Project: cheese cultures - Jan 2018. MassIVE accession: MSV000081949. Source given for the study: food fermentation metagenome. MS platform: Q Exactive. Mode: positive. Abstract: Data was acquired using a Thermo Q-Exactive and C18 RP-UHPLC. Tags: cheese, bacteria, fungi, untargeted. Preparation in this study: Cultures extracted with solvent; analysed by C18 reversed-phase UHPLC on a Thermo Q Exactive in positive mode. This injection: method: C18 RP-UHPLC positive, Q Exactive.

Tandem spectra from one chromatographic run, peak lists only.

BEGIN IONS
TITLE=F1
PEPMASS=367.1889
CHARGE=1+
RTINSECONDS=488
303.146 999
321.156 683
173.011 640
189.006 605
174.990 592
116.972 404
177.006 367
158.995 270
339.169 231
326.161 208
285.134 203
131.000 190
116.985 188
185.011 180
145.016 177
181.052 175
187.026 170
344.174 126
170.995 124
143.000 116
140.001 72
157.016 68
203.021 67
199.026 66
191.021 66
153.021 62
162.991 48
169.053 43
213.043 43
141.021 41
173.048 41
END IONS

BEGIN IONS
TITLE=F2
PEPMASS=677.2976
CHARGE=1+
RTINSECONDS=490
184.073 999
677.297 375
409.174 352
185.077 137
86.096 92
END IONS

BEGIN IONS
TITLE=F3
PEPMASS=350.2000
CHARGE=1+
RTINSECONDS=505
251.081 999
239.080 152
252.085 116
350.199 49
END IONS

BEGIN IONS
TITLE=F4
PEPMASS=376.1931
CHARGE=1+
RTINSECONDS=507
335.166 999
333.151 197
336.170 126
376.193 70
331.134 46
351.162 40
END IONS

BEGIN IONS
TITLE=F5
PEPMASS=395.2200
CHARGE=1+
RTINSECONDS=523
331.177 999
189.006 740
174.990 668
173.011 621
349.189 550
177.005 453
116.972 408
313.167 345
158.995 321
203.021 244
116.984 243
145.016 206
170.995 202
131.000 199
187.027 186
354.196 181
185.011 171
157.016 168
181.052 157
143.000 156
191.021 144
167.037 139
195.068 132
199.027 126
367.200 118
213.043 116
372.204 112
209.083 97
140.001 96
217.038 54
159.032 52
171.031 52
201.041 50
332.182 49
169.052 47
153.021 47
END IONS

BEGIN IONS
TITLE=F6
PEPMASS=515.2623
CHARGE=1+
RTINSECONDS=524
515.262 999
142.938 207
363.171 102
251.047 66
307.108 38
451.114 28
419.234 25
395.312 24
244.130 19
57.070 17
276.741 17
219.984 15
82.945 15
51.991 11
END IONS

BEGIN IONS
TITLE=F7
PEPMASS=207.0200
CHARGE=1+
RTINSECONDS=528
115.964 999
133.975 324
184.002 124
156.991 97
165.991 80
84.960 50
165.114 47
116.972 43
END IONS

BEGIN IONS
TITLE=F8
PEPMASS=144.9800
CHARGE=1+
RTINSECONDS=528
121.966 999
62.929 177
144.982 131
103.956 113
END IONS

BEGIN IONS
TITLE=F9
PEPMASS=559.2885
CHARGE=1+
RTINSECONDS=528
559.289 999
439.340 132
142.938 112
305.847 39
482.314 38
318.915 36
115.086 28
270.015 27
64.977 26
END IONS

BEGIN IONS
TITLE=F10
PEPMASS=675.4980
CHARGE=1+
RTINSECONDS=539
184.073 999
675.503 258
59.050 109
634.502 67
560.340 60
605.599 49
513.544 47
589.402 47
263.864 43
101.047 43
143.985 42
END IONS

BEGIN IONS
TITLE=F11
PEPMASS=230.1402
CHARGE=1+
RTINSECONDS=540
230.142 999
148.086 248
189.114 145
149.082 42
131.060 36
70.065 31
58.066 29
171.014 27
75.003 25
110.922 24
57.070 22
END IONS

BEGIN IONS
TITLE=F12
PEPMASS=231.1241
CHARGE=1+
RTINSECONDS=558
231.121 999
189.113 521
148.087 484
149.082 431
190.097 249
150.066 212
172.088 115
124.087 97
214.098 87
149.072 83
174.128 70
191.092 58
52.940 50
END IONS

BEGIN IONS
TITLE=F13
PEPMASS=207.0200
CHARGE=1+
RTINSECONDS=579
115.964 999
133.975 330
184.001 132
156.991 109
165.991 68
165.113 65
END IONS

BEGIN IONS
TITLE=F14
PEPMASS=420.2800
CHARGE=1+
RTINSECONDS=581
321.159 999
420.277 332
251.081 233
322.164 106
350.198 62
363.206 44
308.153 42
149.023 41
END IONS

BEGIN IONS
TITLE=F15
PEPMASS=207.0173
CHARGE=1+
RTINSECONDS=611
115.964 999
133.975 311
184.001 125
156.991 109
165.114 83
165.991 52
58.066 49
166.098 41
END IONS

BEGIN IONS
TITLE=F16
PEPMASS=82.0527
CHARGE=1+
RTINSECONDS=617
54.034 999
82.053 207
55.038 79
END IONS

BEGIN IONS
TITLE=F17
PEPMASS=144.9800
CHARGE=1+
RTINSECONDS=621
121.966 999
62.929 157
144.982 145
103.956 113
END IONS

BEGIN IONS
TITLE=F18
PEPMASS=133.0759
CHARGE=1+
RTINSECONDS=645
89.002 999
133.076 528
98.007 504
117.959 258
90.001 143
110.059 88
99.006 63
112.018 60
101.011 51
END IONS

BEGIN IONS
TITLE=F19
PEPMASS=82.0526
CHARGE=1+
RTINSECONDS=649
54.034 999
82.052 161
68.891 97
END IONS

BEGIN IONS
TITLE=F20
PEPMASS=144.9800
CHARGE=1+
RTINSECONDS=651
121.966 999
62.929 161
144.982 123
103.955 118
END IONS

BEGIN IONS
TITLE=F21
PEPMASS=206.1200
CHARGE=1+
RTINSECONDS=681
115.964 999
133.975 306
184.002 122
156.991 100
58.066 89
165.114 80
165.991 75
123.043 64
END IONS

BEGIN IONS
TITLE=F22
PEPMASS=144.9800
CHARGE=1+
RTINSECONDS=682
121.966 999
62.929 174
144.982 131
103.955 121
END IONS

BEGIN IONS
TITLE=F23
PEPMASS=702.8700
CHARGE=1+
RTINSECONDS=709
226.951 999
158.964 524
90.977 438
362.927 155
294.938 48
END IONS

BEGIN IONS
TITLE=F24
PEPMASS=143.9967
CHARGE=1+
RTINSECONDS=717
79.018 999
70.013 477
88.023 133
56.965 117
61.008 45
121.966 41
END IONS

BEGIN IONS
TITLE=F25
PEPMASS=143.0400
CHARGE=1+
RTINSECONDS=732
79.018 999
120.024 764
88.023 462
84.960 341
70.013 207
97.008 165
56.965 85
102.013 70
102.970 57
60.958 48
END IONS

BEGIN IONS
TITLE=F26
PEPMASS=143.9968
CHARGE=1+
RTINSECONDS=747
84.960 999
122.019 500
120.024 473
102.970 173
97.008 135
79.018 102
120.981 54
88.023 51
121.966 49
END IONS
